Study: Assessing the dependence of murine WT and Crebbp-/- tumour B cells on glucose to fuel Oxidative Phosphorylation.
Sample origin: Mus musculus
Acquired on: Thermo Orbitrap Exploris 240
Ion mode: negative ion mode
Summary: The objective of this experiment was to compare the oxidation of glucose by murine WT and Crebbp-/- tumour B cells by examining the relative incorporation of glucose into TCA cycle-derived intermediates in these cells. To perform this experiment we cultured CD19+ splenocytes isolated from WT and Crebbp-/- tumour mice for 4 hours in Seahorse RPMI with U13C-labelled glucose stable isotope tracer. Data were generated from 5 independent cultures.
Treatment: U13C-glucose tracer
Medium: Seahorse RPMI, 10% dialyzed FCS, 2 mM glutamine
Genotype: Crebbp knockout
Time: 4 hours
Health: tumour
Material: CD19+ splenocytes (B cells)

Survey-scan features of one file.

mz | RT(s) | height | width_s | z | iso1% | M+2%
748.054 | 543 | 5.4e4 | 4 | - | - | -
359.008 | 543 | 5.0e4 | 5 | - | - | -
323.078 | 543 | 4.8e4 | 8 | - | - | -
444.971 | 543 | 4.2e4 | 4 | - | - | -
796.140 | 543 | 4.2e4 | 5 | - | - | -
177.040 | 543 | 4.2e4 | 44 | - | - | -
461.160 | 543 | 3.9e4 | 42 | - | - | -
163.015 | 543 | 3.8e4 | 142 | - | - | -
140.015 | 543 | 3.8e4 | 5 | - | - | -
297.963 | 543 | 3.7e4 | 5 | - | - | -
340.998 | 544 | 4.8e5 | 6 | - | - | -
201.052 | 544 | 4.6e4 | 6 | - | - | -
400.990 | 545 | 3.2e5 | 4 | - | - | -
297.956 | 545 | 3.2e5 | 4 | - | - | -
219.978 | 545 | 2.6e5 | 8 | - | - | -
379.008 | 545 | 2.3e5 | 4 | - | - | -
661.046 | 545 | 2.2e5 | 3 | - | - | -
333.059 | 545 | 2.0e5 | 5 | - | - | -
135.030 | 545 | 2.0e5 | 8 | - | - | -
520.027 | 545 | 1.5e5 | 4 | - | - | -
275.936 | 545 | 5.8e4 | 5 | - | - | -
541.996 | 545 | 3.8e4 | 4 | - | - | -
259.971 | 546 | 3.4e5 | 4 | - | - | -
357.947 | 546 | 2.8e5 | 3 | - | - | -
314.880 | 546 | 1.7e5 | 3 | - | - | -
377.922 | 546 | 1.4e5 | 3 | - | - | -
449.076 | 546 | 8.9e4 | 4 | - | - | -
196.895 | 547 | 6.9e5 | 3 | - | - | -
672.939 | 547 | 6.7e5 | 3 | - | - | -
335.966 | 547 | 4.8e5 | 5 | - | - | -
523.999 | 547 | 3.4e5 | 7 | - | - | -
574.962 | 547 | 3.3e5 | 3 | - | - | -
529.016 | 547 | 2.0e5 | 7 | - | - | -
236.984 | 547 | 6.2e4 | 5 | - | - | -
288.997 | 547 | 6.0e4 | 12 | - | - | -
433.942 | 548 | 6.6e5 | 5 | - | - | -
770.916 | 548 | 3.8e5 | 4 | - | - | -
555.865 | 548 | 2.0e5 | 6 | - | - | -
651.879 | 548 | 1.8e5 | 3 | - | - | -
165.058 | 548 | 1.2e5 | 19 | - | - | -
